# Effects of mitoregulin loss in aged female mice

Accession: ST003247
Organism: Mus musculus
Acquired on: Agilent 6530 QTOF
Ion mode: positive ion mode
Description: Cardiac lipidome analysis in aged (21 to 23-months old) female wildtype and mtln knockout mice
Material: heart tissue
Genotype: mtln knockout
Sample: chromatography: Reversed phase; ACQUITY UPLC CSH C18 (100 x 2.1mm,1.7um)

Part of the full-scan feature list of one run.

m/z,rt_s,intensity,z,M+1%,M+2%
403.930,55,9.3e3,3,95,-
388.244,55,8.7e3,-,-,-
452.232,55,6.0e3,-,-,-
1195.756,55,5.4e3,1,72,35
288.216,55,4.5e3,-,-,-
250.216,55,3.3e3,-,-,-
329.063,55,3.1e3,-,-,-
308.138,55,3.1e3,-,-,-
448.241,55,3.0e3,-,-,-
200.164,55,2.8e3,-,-,-
558.380,55,2.2e3,-,-,-
307.208,55,2.0e3,-,-,-
264.705,55,1.9e3,-,-,-
426.785,55,1.8e3,-,-,-
576.370,55,1.1e4,2,67,-
257.683,55,6.7e3,-,-,-
314.230,55,5.8e3,-,-,-
384.583,55,5.1e3,-,-,-
216.193,55,3.9e3,-,-,-
453.230,55,2.2e3,-,-,-
112.086,55,1.9e3,-,-,-
469.814,55,1.7e3,-,-,-
282.147,56,1.2e4,-,-,-
280.188,56,5.8e3,-,-,-
315.061,56,3.8e3,-,-,-
397.245,56,3.4e3,-,-,-
433.260,56,2.7e3,-,-,-
378.222,56,2.3e3,-,-,-
466.272,56,2.3e3,-,-,-
593.336,56,2.2e3,-,-,-
428.302,56,1.7e3,-,-,-
277.105,57,8.4e3,-,-,-
471.188,57,6.6e3,-,-,-
469.330,57,6.2e3,-,-,-
515.344,57,5.3e3,-,-,-
242.177,57,4.6e3,-,-,-
232.156,57,4.2e3,-,-,-
586.352,57,3.8e3,-,-,-
283.166,57,3.5e3,-,-,-
533.367,57,3.1e3,2,74,-
